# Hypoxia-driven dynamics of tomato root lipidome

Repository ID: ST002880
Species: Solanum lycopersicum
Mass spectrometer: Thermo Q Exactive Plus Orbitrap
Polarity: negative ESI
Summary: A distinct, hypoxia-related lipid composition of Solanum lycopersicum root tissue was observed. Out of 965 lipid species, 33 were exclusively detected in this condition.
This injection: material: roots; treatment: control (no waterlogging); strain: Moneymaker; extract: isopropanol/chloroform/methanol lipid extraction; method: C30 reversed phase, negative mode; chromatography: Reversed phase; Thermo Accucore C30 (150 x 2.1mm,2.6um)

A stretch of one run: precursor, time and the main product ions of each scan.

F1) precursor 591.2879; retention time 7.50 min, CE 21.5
m/z, I
68.9942, 140
112.9842, 999
310.7402, 11
472.1858, 14

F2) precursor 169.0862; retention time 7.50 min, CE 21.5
m/z, I
71.0486, 141
97.0642, 57
125.0958, 999
169.0857, 458

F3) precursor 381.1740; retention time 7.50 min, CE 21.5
m/z, I
70.0658, 212
116.9270, 89
225.9623, 24
324.0714, 22
339.0746, 32
341.0518, 21
369.1688, 28
381.1739, 999

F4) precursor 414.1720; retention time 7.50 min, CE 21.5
m/z, I
56.0470, 60
56.9170, 63
66.0886, 50
68.9811, 440
68.9853, 999
99.9243, 371
100.9322, 72
115.9191, 152
144.9220, 170
194.0153, 112
195.0184, 95
238.7993, 56
369.1739, 640
386.2729, 70

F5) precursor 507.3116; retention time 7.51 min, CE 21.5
m/z, I
58.9207, 26
71.0557, 107
71.0600, 67
71.0631, 41
78.9841, 46
109.1272, 28
131.0598, 35
146.0474, 26
152.8790, 34
157.0755, 37
179.0275, 545
187.0863, 66
195.0225, 285
220.9599, 28
251.0488, 62
255.2061, 40
255.2329, 999
269.0587, 124
331.1914, 38
489.2976, 99

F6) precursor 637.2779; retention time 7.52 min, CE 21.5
m/z, I
53.9655, 29
71.0294, 168
100.9320, 132
115.9193, 504
158.9744, 999
306.1550, 35
398.9622, 36
439.5096, 38
594.2863, 35
622.8368, 33

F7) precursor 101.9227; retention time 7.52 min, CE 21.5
m/z, I
99.9243, 999
101.9227, 584

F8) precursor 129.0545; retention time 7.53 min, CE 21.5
m/z, I
75.0376, 109
77.9272, 104
84.9369, 216
84.9836, 230
85.0279, 369
99.9243, 999
102.8573, 138
129.0543, 209

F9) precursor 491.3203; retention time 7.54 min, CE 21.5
m/z, I
163.0327, 36
193.9259, 29
298.8642, 19
491.3201, 999

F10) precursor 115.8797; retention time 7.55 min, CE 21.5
m/z, I
99.9243, 999
115.8775, 61

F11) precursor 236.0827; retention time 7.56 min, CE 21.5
m/z, I
60.0510, 95
70.8774, 121
70.8804, 620
79.8958, 112
91.9301, 231
103.9189, 368
107.9248, 134
174.0085, 284
176.0245, 634
178.0399, 999
236.0851, 184

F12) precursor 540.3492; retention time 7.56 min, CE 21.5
m/z, I
60.0399, 47
71.0567, 176
71.0606, 79
71.0638, 54
115.9576, 46
179.0276, 352
187.0862, 83
195.0227, 245
269.0601, 100
288.2928, 659
418.4916, 50
540.3496, 999

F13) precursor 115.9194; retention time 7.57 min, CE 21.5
m/z, I
99.9244, 112
115.9194, 999

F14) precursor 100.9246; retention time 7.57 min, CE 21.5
m/z, I
99.9244, 289
100.9246, 247
100.9321, 999
100.9636, 7

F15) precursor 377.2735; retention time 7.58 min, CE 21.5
m/z, I
56.9828, 27
74.1009, 26
103.1230, 25
145.0928, 24
293.1008, 23
304.1793, 27
340.3783, 28
370.4095, 29
377.2732, 999

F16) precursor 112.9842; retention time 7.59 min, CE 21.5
m/z, I
68.9942, 999
70.2948, 14
112.9843, 91

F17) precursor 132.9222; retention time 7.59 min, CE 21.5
m/z, I
100.9322, 106
115.9193, 999
116.9195, 44
132.9222, 198

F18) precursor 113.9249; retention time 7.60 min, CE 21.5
m/z, I
57.0330, 6
59.0487, 5
68.9942, 205
69.9976, 185
97.9298, 127
113.9249, 999

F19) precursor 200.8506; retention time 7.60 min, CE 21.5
m/z, I
99.9243, 999

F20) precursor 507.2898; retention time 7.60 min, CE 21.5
m/z, I
56.9063, 34
117.9096, 32
118.9338, 33
179.0277, 338
195.0230, 137
201.7896, 38
207.0095, 39
255.2331, 999
255.2583, 73
269.0604, 87
331.1927, 98
417.7350, 43
489.3017, 269

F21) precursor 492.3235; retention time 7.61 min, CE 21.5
m/z, I
90.9217, 14
91.0217, 14
143.8510, 14
193.9250, 37
254.7964, 17
298.8662, 20
380.8664, 17
433.3158, 14
492.3235, 999

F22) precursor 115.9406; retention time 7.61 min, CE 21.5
m/z, I
71.0023, 95
99.9243, 999

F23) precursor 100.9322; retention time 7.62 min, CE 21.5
m/z, I
99.9243, 240
100.8972, 7
100.9032, 5
100.9246, 193
100.9321, 999
100.9646, 7

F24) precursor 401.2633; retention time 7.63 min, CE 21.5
m/z, I
111.0968, 10
127.8564, 10
144.9209, 12
147.0551, 47
162.0256, 23
163.0325, 245
283.7800, 46
339.2828, 11
373.2688, 164
401.2631, 999

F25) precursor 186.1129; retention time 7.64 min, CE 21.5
m/z, I
125.0958, 632
139.8879, 46
142.8966, 96
146.0427, 39
158.8923, 149
186.1126, 999

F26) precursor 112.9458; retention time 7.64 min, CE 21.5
m/z, I
68.9942, 999

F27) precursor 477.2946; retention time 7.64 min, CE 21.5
m/z, I
163.0325, 999
477.2940, 40

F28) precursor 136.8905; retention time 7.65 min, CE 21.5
m/z, I
83.9932, 7
93.0330, 64
99.9245, 8
122.1032, 7
136.8905, 999

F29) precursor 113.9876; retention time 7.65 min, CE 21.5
m/z, I
68.9942, 999
69.9976, 912
97.9298, 638
113.9876, 193

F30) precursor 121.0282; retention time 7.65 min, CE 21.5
m/z, I
52.9844, 27
71.0783, 118
80.0378, 21
113.0444, 26
121.0281, 999

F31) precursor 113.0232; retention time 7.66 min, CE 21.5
m/z, I
68.9942, 999
69.7689, 13

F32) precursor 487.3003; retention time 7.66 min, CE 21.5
m/z, I
77.0545, 20
147.0548, 46
156.9164, 21
162.0257, 101
162.0365, 22
163.0325, 732
239.7895, 23
245.0752, 260
349.2283, 24
383.3448, 27
400.2788, 23
459.3049, 185
469.2878, 90
487.3001, 999

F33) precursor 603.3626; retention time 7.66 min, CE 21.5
m/z, I
70.9467, 97
112.9838, 26
138.9835, 20
163.0325, 999
493.8349, 20
537.6619, 21
603.3608, 40

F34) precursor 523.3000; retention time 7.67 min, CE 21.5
m/z, I
95.9814, 26
134.1774, 34
163.0325, 999
272.7834, 32
477.2966, 225

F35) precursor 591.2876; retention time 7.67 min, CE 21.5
m/z, I
68.9943, 126
112.9842, 999
158.9747, 12

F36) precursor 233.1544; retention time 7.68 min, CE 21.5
m/z, I
70.0636, 46
70.0679, 40
83.0489, 12
188.9406, 10
233.1541, 999

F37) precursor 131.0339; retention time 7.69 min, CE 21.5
m/z, I
59.0122, 25
81.8945, 26
85.0645, 63
87.0437, 163
98.9377, 57
99.9243, 309
113.9249, 999
131.0338, 46

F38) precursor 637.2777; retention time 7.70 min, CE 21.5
m/z, I
70.8787, 122
100.9322, 214
115.9192, 440
158.9744, 999
184.2193, 24
201.1867, 29
550.1126, 30

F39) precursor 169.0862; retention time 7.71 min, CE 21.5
m/z, I
56.0310, 55
71.0272, 151
71.0314, 118
71.0485, 50
97.0641, 122
125.0597, 85
125.0957, 999
132.8703, 54
169.0861, 467

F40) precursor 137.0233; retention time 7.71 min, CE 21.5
m/z, I
63.0554, 69
93.0331, 999
137.0232, 774

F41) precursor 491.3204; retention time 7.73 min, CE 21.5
m/z, I
55.8900, 10
149.9353, 11
162.8617, 10
163.0328, 73
193.9261, 35
206.1512, 8
289.6816, 10
298.8661, 16
346.6674, 11
491.3201, 999

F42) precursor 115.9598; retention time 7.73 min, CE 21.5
m/z, I
70.7368, 103
99.9243, 999
115.9603, 63

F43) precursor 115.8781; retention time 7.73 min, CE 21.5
m/z, I
70.6790, 120
99.9243, 999
115.8792, 62

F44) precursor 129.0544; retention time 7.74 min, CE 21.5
m/z, I
69.8797, 333
84.9374, 163
84.9835, 243
85.0280, 443
99.9244, 999
129.0544, 315

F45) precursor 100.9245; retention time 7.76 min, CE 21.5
m/z, I
83.9293, 22
100.9246, 999

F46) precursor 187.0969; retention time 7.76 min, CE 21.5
m/z, I
75.0070, 26
99.9240, 35
113.9246, 36
115.9193, 56
125.0958, 430
142.8969, 94
143.8976, 119
158.8920, 105
159.8929, 145
187.0969, 999

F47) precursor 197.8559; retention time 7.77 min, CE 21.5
m/z, I
71.0539, 125
71.0587, 54
99.9242, 31
197.8557, 999

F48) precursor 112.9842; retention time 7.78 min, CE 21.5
m/z, I
68.9942, 999
112.9842, 100

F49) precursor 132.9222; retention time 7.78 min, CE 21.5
m/z, I
100.9321, 106
115.9193, 999
116.9196, 41
132.9222, 191

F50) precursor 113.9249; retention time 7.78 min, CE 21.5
m/z, I
68.9942, 215
69.9976, 201
97.9298, 127
113.9249, 999

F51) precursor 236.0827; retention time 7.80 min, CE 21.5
m/z, I
55.8897, 95
70.0387, 689
70.0429, 309
91.9300, 175
103.9188, 471
106.0547, 95
107.9253, 123
145.9296, 131
174.0087, 233
176.0239, 755
178.0400, 999
190.9276, 236
236.0840, 180

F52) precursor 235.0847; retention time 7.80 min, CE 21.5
m/z, I
71.0504, 249
71.0556, 999
71.0594, 433
71.0628, 325
90.9322, 499
103.9186, 310
128.9844, 338
145.0161, 731
146.9585, 756
176.0249, 314
178.0395, 470
199.8502, 508
205.0189, 242
207.2248, 229

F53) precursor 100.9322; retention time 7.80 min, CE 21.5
m/z, I
83.9293, 5
100.9321, 999

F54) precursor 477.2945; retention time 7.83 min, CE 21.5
m/z, I
163.0325, 999
477.2938, 38

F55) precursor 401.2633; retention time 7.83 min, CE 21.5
m/z, I
72.9661, 6
147.0553, 34
162.0243, 33
163.0325, 324
199.8503, 15
283.7808, 36
339.2815, 13
373.2683, 194
401.2632, 999

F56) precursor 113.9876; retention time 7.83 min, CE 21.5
m/z, I
68.9942, 999
69.9976, 903
97.9298, 655
111.1356, 27
113.9876, 179

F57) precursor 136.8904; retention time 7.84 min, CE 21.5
m/z, I
71.0790, 58
93.0331, 95
136.8905, 999

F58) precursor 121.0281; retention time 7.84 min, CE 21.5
m/z, I
54.6452, 25
54.8287, 30
63.3302, 26
70.7907, 128
70.7947, 66
85.2100, 29
94.0287, 36
115.6662, 28
121.0281, 999

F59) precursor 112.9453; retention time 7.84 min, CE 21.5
m/z, I
68.9942, 999

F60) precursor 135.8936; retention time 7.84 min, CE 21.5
m/z, I
93.0330, 42
99.9242, 37
116.9861, 25
135.8935, 999
